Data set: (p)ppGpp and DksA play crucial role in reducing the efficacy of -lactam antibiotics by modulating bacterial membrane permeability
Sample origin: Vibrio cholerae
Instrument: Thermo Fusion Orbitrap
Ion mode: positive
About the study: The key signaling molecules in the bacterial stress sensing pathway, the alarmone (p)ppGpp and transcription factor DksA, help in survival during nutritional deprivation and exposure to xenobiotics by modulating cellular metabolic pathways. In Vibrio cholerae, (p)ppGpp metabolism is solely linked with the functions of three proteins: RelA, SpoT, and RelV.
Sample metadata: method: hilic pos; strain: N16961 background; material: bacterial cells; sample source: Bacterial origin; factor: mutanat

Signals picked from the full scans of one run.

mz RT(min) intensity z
299.0541 4.37 5.4e3 -
205.0859 4.37 5.1e3 -
82.0527 4.40 1.6e4 -
674.3719 4.40 1.2e4 -
389.8632 4.40 7.6e3 -
184.1809 4.40 6.9e3 -
226.1802 4.40 6.8e3 -
602.4705 4.40 6.8e3 -
738.5280 4.40 6.5e3 -
548.5065 4.40 5.8e3 -
156.9840 4.40 5.6e3 -
710.3482 4.40 5.6e3 -
199.2056 4.40 5.5e3 -
402.2124 4.43 2.3e4 -
136.0216 4.43 1.8e4 -
468.0088 4.43 1.4e4 -
721.5067 4.43 1.2e4 -
326.1096 4.43 1.1e4 -
201.0385 4.43 9.6e3 -
373.8893 4.43 8.6e3 -
354.2258 4.43 7.3e3 -
220.9015 4.43 7.1e3 -
158.0818 4.43 6.0e3 -
202.1438 4.46 2.0e4 -
557.7807 4.46 1.5e4 -
263.1390 4.46 1.3e4 -
282.2217 4.46 1.1e4 -
617.7367 4.46 9.4e3 -
620.4415 4.46 9.2e3 -
692.3771 4.46 8.1e3 -
167.0832 4.46 6.5e3 -
150.0064 4.46 6.3e3 -
189.1234 4.49 1.4e4 -
320.0090 4.49 1.3e4 -
292.8863 4.49 1.2e4 -
615.7393 4.49 1.1e4 -
555.7833 4.49 1.0e4 -
613.7422 4.49 8.8e3 -
543.8039 4.49 8.0e3 -
375.8866 4.49 7.5e3 -
116.0165 4.49 6.4e3 -
233.0535 4.49 6.1e3 -
366.8189 4.49 5.4e3 -
136.1050 4.49 5.4e3 -
254.9304 4.52 1.3e4 -
116.0529 4.52 1.0e4 -
90.0551 4.52 5.3e3 -
407.9183 4.55 4.3e4 -
354.2851 4.55 1.1e4 -
246.1271 4.55 9.8e3 -
304.0794 4.55 7.4e3 -
256.2635 4.55 7.3e3 -
182.9456 4.55 7.0e3 -
334.9891 4.55 6.9e3 -
701.4096 4.55 6.6e3 -
418.9633 4.55 6.0e3 -
301.9540 4.55 5.6e3 -
691.6691 4.55 5.4e3 -
470.0062 4.55 5.4e3 -
483.8481 4.58 2.7e4 -
364.0654 4.58 1.9e4 -
275.0752 4.58 1.8e4 -
378.1021 4.58 1.5e4 -
219.0764 4.58 1.0e4 -
631.7133 4.58 9.8e3 -
131.0492 4.58 9.5e3 -
434.9373 4.58 8.6e3 -
839.2888 4.58 8.4e3 1
469.8716 4.58 8.2e3 -
258.0375 4.58 7.9e3 -
281.0090 4.58 7.8e3 -
525.2810 4.58 7.8e3 -
102.0340 4.58 7.4e3 -
391.8607 4.58 6.5e3 -
276.9124 4.58 6.4e3 -
452.0347 4.58 6.3e3 -
513.9762 4.58 5.7e3 -
449.9030 4.58 5.6e3 -
510.8671 4.58 5.5e3 -
221.1384 4.58 5.4e3 -
394.3469 4.58 5.2e3 -
244.0792 4.61 8.0e4 1
241.9980 4.61 4.3e4 -
180.1019 4.61 3.0e4 -
391.9443 4.61 2.1e4 -
138.0550 4.61 1.6e4 -
541.8069 4.61 1.5e4 -
149.0598 4.61 1.4e4 -
226.0241 4.61 1.3e4 -
299.9567 4.61 1.1e4 -
374.2285 4.61 1.1e4 -
539.8096 4.61 9.6e3 -
361.0048 4.61 9.5e3 -
633.7107 4.61 8.7e3 -
541.9412 4.61 7.5e3 -
146.0601 4.61 7.4e3 -
722.5096 4.61 6.8e3 -
273.0708 4.61 6.4e3 -
354.9416 4.61 6.4e3 -
168.0655 4.61 5.9e3 -
98.0601 4.61 5.4e3 -
380.1818 4.61 5.2e3 -
333.9857 4.63 7.0e4 -
222.0972 4.63 6.3e4 1
318.0118 4.63 3.8e4 -
409.9157 4.63 3.6e4 -
335.9830 4.63 2.7e4 -
103.0544 4.63 2.6e4 -
186.0761 4.63 2.6e4 -
481.8509 4.63 2.3e4 -
467.8741 4.63 2.0e4 -
224.0778 4.63 1.9e4 -
465.8770 4.63 1.7e4 -
485.8454 4.63 1.6e4 -
192.0397 4.63 1.5e4 -
393.9416 4.63 1.4e4 -
118.0652 4.63 1.2e4 -
411.9131 4.63 1.2e4 -
559.7780 4.63 1.0e4 -
123.0917 4.63 9.6e3 -
346.1974 4.63 9.3e3 -
629.0079 4.63 9.0e3 -
244.0574 4.63 8.2e3 -
465.1693 4.63 7.8e3 -
759.2222 4.63 7.5e3 -
629.7162 4.63 7.5e3 -
381.2173 4.63 7.5e3 -
243.9962 4.63 6.3e3 -
133.0721 4.63 5.9e3 -
227.0863 4.66 6.2e4 -
290.1710 4.66 5.4e4 -
208.0137 4.66 4.4e4 -
205.1044 4.66 3.1e4 -
219.1339 4.66 2.7e4 -
157.0761 4.66 1.8e4 -
409.2716 4.66 6.4e3 -
145.0720 4.66 6.0e3 -
482.4053 4.66 5.8e3 -
445.1202 4.66 5.7e3 -
188.0706 4.69 7.6e4 1
529.8758 4.69 2.3e4 -
328.1270 4.69 2.2e4 -
247.2169 4.69 1.5e4 -
617.0775 4.69 1.5e4 -
691.0100 4.69 1.3e4 -
218.0924 4.69 1.3e4 -
283.2246 4.69 8.8e3 -
175.0866 4.69 6.7e3 -
507.8761 4.69 6.4e3 -
210.0118 4.69 5.4e3 -
81.0449 4.69 5.2e3 -
136.1121 4.72 5.2e4 -
460.9623 4.72 1.8e4 -
362.0088 4.72 1.7e4 -
423.0064 4.72 1.6e4 -
360.2129 4.72 1.6e4 -
581.1006 4.72 1.2e4 -
323.0390 4.72 1.1e4 -
565.1268 4.72 9.3e3 -
419.9668 4.72 7.9e3 -
132.1208 4.72 5.4e3 -
344.0368 4.75 3.4e4 -
285.0832 4.75 1.6e4 -
900.1689 4.75 1.1e4 -
133.0990 4.75 9.1e3 -
145.0761 4.75 7.2e3 -
184.0717 4.75 6.1e3 -
902.1666 4.75 5.3e3 -
159.0917 4.78 7.5e4 1
162.0761 4.78 7.3e4 -
286.0781 4.78 1.7e4 -
144.0656 4.78 1.6e4 -
706.0980 4.78 1.0e4 -
270.0832 4.78 8.7e3 -
780.0307 4.78 7.0e3 -
451.1730 4.78 5.5e3 -
207.1591 4.78 5.4e3 -
198.0873 4.81 5.5e4 -
183.0626 4.81 3.4e4 -
158.0839 4.81 2.4e4 -
316.0888 4.81 2.3e4 -
299.1100 4.81 1.9e4 -
286.1063 4.81 1.7e4 -
313.0893 4.81 1.7e4 -
130.0652 4.81 1.4e4 -
314.0732 4.81 1.3e4 -
284.0397 4.81 1.2e4 -
287.1062 4.81 1.1e4 -
682.0797 4.81 9.8e3 -
359.9835 4.81 7.6e3 -
245.0881 4.81 6.4e3 -
332.0837 4.81 6.0e3 -
282.0834 4.84 6.5e4 1
627.1285 4.84 5.6e4 1
320.0392 4.84 3.5e4 -
184.0465 4.84 2.9e4 -
663.1052 4.84 2.3e4 -
156.0516 4.84 2.1e4 -
598.1965 4.84 1.2e4 -
603.1310 4.84 9.0e3 -
284.1447 4.84 7.4e3 -
276.1556 4.84 6.7e3 -
399.9828 4.84 6.2e3 -
315.1047 4.87 2.8e4 -
298.0781 4.87 2.4e4 -
565.1750 4.87 1.7e4 -
285.3760 4.87 1.5e4 -
182.1176 4.87 1.5e4 -
946.1971 4.87 1.4e4 -
757.0059 4.87 1.2e4 -
363.1873 4.87 1.2e4 -
665.1026 4.87 9.2e3 -
334.1610 4.87 8.4e3 -
113.0459 4.87 6.6e3 -
552.1797 4.87 6.4e3 -
926.1941 4.87 6.2e3 -
721.0639 4.87 6.1e3 -
103.0615 4.87 5.4e3 -
336.0343 4.87 5.3e3 -
479.1872 4.90 6.5e4 1
517.1431 4.90 5.8e4 1
681.0761 4.90 4.6e4 -
153.0407 4.90 3.6e4 -
850.2822 4.90 2.2e4 1
888.2383 4.90 2.2e4 1
739.0348 4.90 2.1e4 -
282.8307 4.90 1.5e4 -
314.0639 4.90 1.4e4 -
754.0153 4.90 1.2e4 -
304.0889 4.90 8.9e3 -
284.3823 4.90 7.9e3 -
283.8188 4.90 7.9e3 -
583.1854 4.90 7.8e3 -
110.0350 4.90 7.3e3 -
330.1044 4.90 6.9e3 -
356.3524 4.90 5.8e3 -
328.1365 4.90 5.6e3 -
300.0938 4.93 7.1e4 1
415.2117 4.93 6.4e4 -
283.0912 4.93 6.0e4 -
434.3126 4.93 3.9e4 -
376.2595 4.93 3.6e4 -
272.0991 4.93 3.3e4 -
433.2414 4.93 3.1e4 -
962.1710 4.93 3.0e4 1
414.2153 4.93 2.9e4 -
212.0544 4.93 2.2e4 -
230.2479 4.93 2.0e4 -
135.0302 4.93 1.6e4 -
246.1448 4.93 1.6e4 -
338.0499 4.93 1.4e4 -
331.0998 4.93 1.2e4 -
546.3060 4.93 1.1e4 -
343.1481 4.93 9.6e3 -
102.0663 4.93 9.4e3 -
258.2793 4.93 8.3e3 -
621.1413 4.93 7.5e3 -
329.0840 4.93 7.3e3 -
599.1804 4.93 6.8e3 -
395.1424 4.93 6.8e3 -
258.1701 4.93 6.3e3 -
326.0498 4.93 6.2e3 -
168.0516 4.93 6.0e3 -
872.2644 4.93 6.0e3 -
323.0521 4.96 5.0e4 -
274.2741 4.96 4.3e4 -
153.0538 4.96 4.0e4 -
288.0938 4.96 3.0e4 -
680.0828 4.96 2.1e4 -
566.1831 4.96 2.0e4 -
284.1584 4.96 1.9e4 -
205.1183 4.96 1.6e4 -
495.1462 4.96 1.1e4 -
337.0657 4.96 9.5e3 -
321.0471 4.96 9.0e3 -
151.0489 4.96 8.3e3 -
281.0996 4.96 8.3e3 -
302.1498 4.96 8.0e3 -
246.2428 4.96 7.9e3 -
358.0994 4.96 7.9e3 -
284.1509 4.96 7.6e3 -
681.0582 4.96 7.5e3 -
571.1857 4.96 6.3e3 -
227.0429 4.99 5.9e4 -
753.0116 4.99 5.1e4 -
755.0088 4.99 4.1e4 1
737.0378 4.99 2.9e4 -
304.2999 4.99 2.8e4 1
175.0900 4.99 2.2e4 -
738.5279 4.99 1.6e4 -
382.0670 4.99 1.3e4 -
282.0673 4.99 1.1e4 -
830.9390 4.99 9.4e3 -
284.2948 4.99 7.6e3 -
289.1254 4.99 7.2e3 -
380.0135 5.02 4.7e4 -
417.9694 5.02 2.0e4 -
828.9417 5.02 1.9e4 -
382.0107 5.02 1.9e4 -
812.9676 5.02 1.7e4 -
826.9442 5.02 1.7e4 -
810.9701 5.02 1.5e4 -
902.8741 5.02 1.1e4 -
904.8710 5.02 8.7e3 -
717.5259 5.02 5.8e3 -
444.9884 5.02 5.5e3 -
433.9434 5.05 6.6e4 1
203.1391 5.05 2.8e4 -
545.8499 5.05 2.8e4 -
529.8758 5.05 2.0e4 -
543.8527 5.05 2.0e4 -
469.9200 5.05 1.9e4 -
527.8787 5.05 1.7e4 -
102.1279 5.05 1.6e4 -
547.8473 5.05 1.6e4 -
471.9174 5.05 1.5e4 -
619.7826 5.05 1.5e4 -
603.8086 5.05 1.3e4 -
688.4913 5.05 1.3e4 -
453.9461 5.05 1.3e4 -
531.8731 5.05 1.1e4 -
455.9433 5.05 1.1e4 -
346.1974 5.05 9.7e3 -
509.8733 5.05 9.4e3 -
507.8759 5.05 8.3e3 -
375.2616 5.08 4.4e4 -
314.2075 5.08 2.9e4 -
407.9183 5.08 1.5e4 -
335.9829 5.08 1.3e4 -
146.1176 5.08 1.1e4 -
330.3366 5.08 9.8e3 -
454.2929 5.08 8.3e3 -
280.1624 5.08 6.2e3 -
480.3086 5.08 5.7e3 -
564.3381 5.08 5.3e3 -
216.1424 5.08 5.2e3 -
166.1227 5.11 6.7e4 -
302.3055 5.11 1.9e4 -
117.1387 5.11 1.7e4 -
330.2025 5.11 9.9e3 -
764.5439 5.11 7.7e3 -
172.1526 5.11 6.9e3 -
701.4096 5.11 6.1e3 -
116.0165 5.11 5.7e3 -
187.1264 5.11 5.2e3 -
631.6110 5.14 3.7e4 -
100.1122 5.14 3.0e4 -
378.1524 5.14 2.7e4 -
886.5245 5.14 1.8e4 -
606.0614 5.14 1.8e4 -
167.0816 5.14 1.5e4 -
532.7879 5.14 1.2e4 -
606.7204 5.14 1.1e4 -
122.0965 5.14 6.3e3 -
606.9760 5.17 7.6e4 -
380.9282 5.17 5.9e4 -
553.0462 5.17 5.1e4 -
398.8997 5.17 5.1e4 -
470.8347 5.17 4.8e4 -
472.8321 5.17 4.5e4 -
98.9843 5.17 4.5e4 -
591.0021 5.17 4.5e4 -
173.0210 5.17 4.3e4 -
454.8608 5.17 3.3e4 -
680.9086 5.17 2.9e4 -
456.8581 5.17 2.6e4 -
546.7647 5.17 2.6e4 -
382.9256 5.17 2.5e4 -
167.1179 5.17 2.5e4 -
530.7906 5.17 2.3e4 -
396.1089 5.17 2.3e4 -
664.9347 5.17 2.2e4 -
544.7673 5.17 2.1e4 -
528.7933 5.17 2.0e4 -
474.8296 5.17 1.8e4 -
682.9061 5.17 1.6e4 -
238.1726 5.17 1.6e4 -
571.0174 5.17 1.5e4 -
620.6972 5.17 1.5e4 -
604.7233 5.17 1.3e4 -
738.8671 5.17 1.2e4 -
754.8411 5.17 1.2e4 -
70.0653 5.17 1.1e4 -
423.9212 5.17 1.1e4 -
364.9542 5.17 1.1e4 -
291.0216 5.17 1.0e4 -
440.8841 5.17 9.8e3 -
678.6559 5.17 9.8e3 -
215.0315 5.17 8.9e3 -
400.8974 5.17 8.5e3 -
618.6999 5.17 7.9e3 -
512.8196 5.17 6.9e3 -
131.0816 5.17 6.0e3 -
676.6584 5.17 5.9e3 -
144.1020 5.20 6.2e4 -
300.1919 5.20 2.5e4 -
548.7617 5.20 1.5e4 -
134.1176 5.20 1.1e4 -
438.8869 5.20 1.1e4 -
622.6946 5.20 1.0e4 -
